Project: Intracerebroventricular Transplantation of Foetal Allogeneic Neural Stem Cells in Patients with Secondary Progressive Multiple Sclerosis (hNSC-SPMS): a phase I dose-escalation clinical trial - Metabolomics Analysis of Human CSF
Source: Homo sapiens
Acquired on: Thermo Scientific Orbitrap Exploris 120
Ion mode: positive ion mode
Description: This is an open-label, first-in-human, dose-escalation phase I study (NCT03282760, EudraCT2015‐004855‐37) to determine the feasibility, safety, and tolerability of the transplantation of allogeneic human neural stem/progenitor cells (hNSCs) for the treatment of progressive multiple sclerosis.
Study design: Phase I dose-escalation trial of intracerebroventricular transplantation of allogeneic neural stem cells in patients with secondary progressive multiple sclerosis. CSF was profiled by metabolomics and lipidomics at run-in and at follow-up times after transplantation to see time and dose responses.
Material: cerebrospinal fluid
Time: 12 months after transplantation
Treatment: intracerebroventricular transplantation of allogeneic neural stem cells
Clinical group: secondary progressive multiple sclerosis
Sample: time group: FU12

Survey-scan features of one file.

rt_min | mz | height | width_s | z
1.94 | 181.988 | 1.8e5 | 1 | -
1.94 | 433.298 | 1.7e5 | 7 | -
1.94 | 200.000 | 1.7e5 | 3 | -
1.94 | 91.505 | 1.7e5 | 63 | -
1.94 | 444.764 | 1.4e5 | 9 | -
1.94 | 200.996 | 1.3e5 | 3 | -
1.94 | 135.003 | 1.0e5 | 4 | -
1.94 | 163.991 | 1.0e5 | 12 | -
1.94 | 195.087 | 1.0e5 | 6 | -
1.94 | 140.962 | 9.3e4 | 4 | -
1.94 | 783.187 | 9.2e4 | 13 | -
1.94 | 413.780 | 8.7e4 | 8 | -
1.94 | 128.107 | 8.0e4 | 2 | -
1.94 | 345.189 | 6.9e4 | 1 | -
1.94 | 157.013 | 6.1e4 | 4 | -
1.94 | 168.055 | 5.6e5 | 1 | -
1.94 | 150.044 | 4.4e5 | 1 | -
1.94 | 166.112 | 3.7e5 | 1 | -
1.94 | 405.239 | 1.8e5 | 83 | -
1.94 | 187.133 | 1.6e5 | 1 | -
1.94 | 186.981 | 1.6e5 | 10 | -
1.94 | 279.120 | 1.6e5 | 2 | -
1.94 | 304.894 | 1.5e5 | 5 | -
1.94 | 264.157 | 1.3e5 | 1 | -
1.94 | 207.018 | 1.2e5 | 12 | -
1.94 | 520.340 | 1.0e5 | 7 | -
1.94 | 480.215 | 9.4e4 | 4 | -
1.94 | 274.165 | 8.7e4 | 2 | -
1.94 | 158.154 | 7.5e4 | 5 | -
1.94 | 201.112 | 7.2e4 | 5 | -
1.94 | 139.112 | 5.8e4 | 2 | -
1.94 | 157.122 | 5.3e4 | 2 | -
1.95 | 266.173 | 3.6e5 | 1 | -
1.95 | 244.191 | 2.2e5 | 1 | -
1.95 | 516.338 | 2.1e5 | 1 | -
1.95 | 423.757 | 1.1e5 | 2 | -
1.95 | 259.154 | 7.4e4 | 9 | -
1.95 | 281.136 | 7.4e4 | 4 | -
1.95 | 151.112 | 6.8e4 | 2 | -
1.95 | 741.196 | 6.5e4 | 4 | -
1.95 | 421.265 | 5.1e5 | 9 | -
1.95 | 316.248 | 4.6e5 | 1 | -
1.95 | 207.099 | 3.4e5 | 1 | -
1.95 | 629.196 | 2.6e5 | 8 | 1
1.95 | 434.306 | 1.6e5 | 8 | -
1.95 | 371.241 | 1.6e5 | 2 | -
1.95 | 313.237 | 1.1e5 | 2 | -
1.95 | 406.274 | 9.7e4 | 8 | -
1.95 | 427.261 | 9.3e4 | 2 | -
1.95 | 279.157 | 9.2e4 | 6 | -
1.95 | 202.144 | 8.7e4 | 1 | -
1.95 | 344.215 | 7.1e4 | 5 | -
1.95 | 243.196 | 6.6e4 | 4 | -
1.95 | 160.097 | 6.1e4 | 2 | -
1.95 | 595.155 | 5.3e4 | 1 | -
1.96 | 107.070 | 3.1e5 | 1 | -
1.96 | 129.543 | 1.8e5 | 1 | -
1.96 | 408.759 | 1.4e5 | 9 | -
1.96 | 89.060 | 9.4e4 | 1 | -
1.96 | 197.117 | 9.4e4 | 6 | -
1.96 | 365.194 | 6.8e4 | 10 | -
1.96 | 270.215 | 6.7e4 | 3 | -
1.96 | 212.164 | 7.0e5 | 1 | -
1.96 | 177.127 | 6.6e5 | 1 | -
1.96 | 239.089 | 6.5e5 | 1 | -
1.96 | 198.149 | 4.9e5 | 1 | -
1.96 | 230.175 | 4.0e5 | 1 | -
1.96 | 433.265 | 2.6e5 | 8 | -
1.96 | 112.520 | 1.4e5 | 5 | -
1.96 | 101.060 | 1.2e5 | 2 | -
1.96 | 327.253 | 1.2e5 | 5 | -
1.96 | 307.152 | 8.7e4 | 6 | -
1.96 | 217.105 | 6.9e4 | 6 | -
1.96 | 187.126 | 6.9e4 | 4 | -
1.97 | 207.159 | 8.2e5 | 1 | -
1.97 | 419.756 | 6.7e5 | 9 | -
1.97 | 367.209 | 3.4e5 | 1 | -
1.97 | 223.988 | 3.2e5 | 19 | -
1.97 | 327.217 | 2.7e5 | 1 | -
1.97 | 301.162 | 1.8e5 | 1 | -
1.97 | 164.084 | 1.7e5 | 1 | -
1.97 | 147.977 | 1.2e5 | 14 | -
1.97 | 521.136 | 1.1e5 | 7 | -
1.97 | 267.120 | 9.8e4 | 1 | -
1.97 | 703.215 | 9.6e4 | 5 | -
1.97 | 264.157 | 7.5e5 | 1 | -
1.97 | 279.204 | 7.3e5 | 1 | -
1.97 | 257.222 | 4.4e5 | 1 | -
1.97 | 329.194 | 2.9e5 | 1 | -
1.97 | 251.162 | 2.5e5 | 1 | -
1.97 | 109.524 | 1.6e5 | 10 | -
1.97 | 478.330 | 1.4e5 | 7 | -
1.97 | 411.758 | 1.3e5 | 7 | -
1.97 | 668.178 | 9.4e4 | 6 | -
1.97 | 225.149 | 8.5e4 | 12 | -
1.97 | 779.231 | 8.3e4 | 4 | -
1.97 | 707.170 | 6.9e4 | 8 | -
1.97 | 158.081 | 6.6e4 | 2 | -
1.97 | 285.243 | 6.1e4 | 3 | -
1.98 | 115.073 | 6.1e5 | 2 | -
1.98 | 242.175 | 4.1e5 | 1 | -
1.98 | 73.047 | 3.0e5 | 1 | -
1.98 | 273.167 | 1.6e5 | 1 | -
1.98 | 287.146 | 1.6e5 | 1 | -
1.98 | 424.766 | 1.5e5 | 8 | 2
1.98 | 858.495 | 1.3e5 | 9 | -
1.98 | 421.766 | 1.3e5 | 9 | -
1.98 | 223.131 | 1.1e5 | 2 | -
1.98 | 131.089 | 1.1e5 | 1 | -
1.98 | 131.035 | 7.1e4 | 5 | -
1.98 | 285.206 | 5.5e4 | 2 | -
1.98 | 211.097 | 4.9e5 | 1 | -
1.98 | 202.016 | 2.6e5 | 1 | -
1.98 | 119.014 | 2.1e5 | 13 | -
1.98 | 249.110 | 1.6e5 | 2 | -
1.98 | 420.290 | 1.4e5 | 8 | -
1.98 | 268.063 | 1.3e5 | 1 | -
1.98 | 667.177 | 1.3e5 | 12 | -
1.98 | 433.799 | 1.2e5 | 8 | -
1.98 | 111.024 | 1.1e5 | 8 | -
1.98 | 434.273 | 9.6e4 | 8 | -
1.98 | 153.127 | 9.2e4 | 5 | -
1.98 | 111.081 | 8.1e4 | 4 | -
1.98 | 293.172 | 8.0e4 | 3 | -
1.98 | 522.119 | 7.1e4 | 6 | -
1.98 | 427.220 | 6.2e4 | 2 | -
1.98 | 183.078 | 8.0e5 | 1 | -
1.98 | 179.064 | 2.9e5 | 2 | -
1.98 | 139.075 | 2.5e5 | 2 | -
1.98 | 269.139 | 1.1e5 | 11 | -
1.98 | 282.279 | 9.8e4 | 8 | -
1.98 | 335.167 | 9.3e4 | 9 | -
1.98 | 179.106 | 8.0e4 | 4 | -
1.98 | 309.205 | 5.7e4 | 2 | -
1.99 | 413.267 | 1.2e5 | 9 | -
1.99 | 213.185 | 6.3e4 | 2 | -
1.99 | 146.081 | 6.2e4 | 4 | -
1.99 | 230.248 | 3.1e5 | 1 | -
1.99 | 255.120 | 2.9e5 | 1 | -
1.99 | 198.185 | 1.8e5 | 1 | -
1.99 | 479.713 | 1.2e5 | 7 | -
1.99 | 419.766 | 1.0e5 | 4 | -
1.99 | 434.807 | 9.6e4 | 7 | -
2.00 | 161.096 | 5.2e5 | 1 | -
2.00 | 183.138 | 4.3e5 | 2 | -
2.00 | 238.120 | 2.9e5 | 1 | -
2.00 | 165.127 | 2.3e5 | 2 | -
2.00 | 201.149 | 1.9e5 | 2 | -
2.00 | 406.251 | 1.9e5 | 7 | -
2.00 | 99.081 | 1.2e5 | 2 | -
2.00 | 179.107 | 1.1e5 | 2 | -
2.00 | 859.499 | 1.1e5 | 7 | -
2.00 | 543.101 | 1.0e5 | 6 | -
2.00 | 372.882 | 6.1e4 | 2 | -
2.00 | 139.041 | 5.7e4 | 3 | -
2.00 | 405.285 | 7.8e5 | 2 | 1
2.00 | 389.251 | 2.7e5 | 1 | -
2.00 | 538.145 | 2.3e5 | 7 | -
2.00 | 230.106 | 2.1e5 | 2 | -
2.00 | 203.081 | 1.8e5 | 2 | -
2.00 | 250.619 | 1.8e5 | 1 | -
2.00 | 412.260 | 6.6e4 | 2 | -
2.00 | 814.061 | 5.8e4 | 2 | -
2.00 | 338.342 | 5.2e4 | 3 | -
2.01 | 151.123 | 5.2e5 | 1 | -
2.01 | 369.264 | 1.5e5 | 1 | -
2.01 | 413.756 | 9.6e4 | 3 | -
2.01 | 251.125 | 9.2e4 | 2 | -
2.01 | 152.016 | 9.0e4 | 1 | -
2.01 | 184.073 | 7.8e4 | 8 | -
2.01 | 241.180 | 7.7e4 | 4 | -
2.01 | 178.991 | 6.8e4 | 2 | -
2.01 | 181.988 | 6.0e4 | 3 | -
2.01 | 387.274 | 7.8e5 | 2 | 1
2.01 | 234.146 | 7.2e5 | 1 | -
2.01 | 212.164 | 6.8e5 | 1 | -
2.01 | 432.764 | 4.8e5 | 9 | -
2.01 | 105.954 | 3.1e5 | 17 | -
2.01 | 422.311 | 2.8e5 | 1 | -
2.01 | 544.343 | 1.1e5 | 4 | -
2.01 | 540.142 | 6.8e4 | 7 | -
2.01 | 143.107 | 6.6e4 | 1 | -
2.01 | 90.055 | 6.4e4 | 14 | -
2.01 | 185.081 | 6.3e4 | 4 | -
2.02 | 285.095 | 5.1e5 | 1 | -
2.02 | 786.031 | 2.0e5 | 6 | -
2.02 | 521.119 | 1.9e5 | 7 | -
2.02 | 288.290 | 1.6e5 | 2 | -
2.02 | 181.122 | 1.5e5 | 4 | -
2.02 | 787.667 | 8.6e4 | 10 | -
2.02 | 277.141 | 8.4e4 | 3 | -
2.02 | 811.545 | 8.3e4 | 5 | -
2.02 | 167.070 | 6.9e4 | 4 | -
2.02 | 284.295 | 5.7e4 | 4 | -
2.02 | 221.115 | 2.5e5 | 2 | -
2.02 | 398.341 | 1.9e5 | 8 | -
2.02 | 205.017 | 1.9e5 | 13 | -
2.02 | 406.338 | 1.8e5 | 8 | -
2.02 | 371.317 | 1.6e5 | 2 | -
2.02 | 799.669 | 1.2e5 | 10 | -
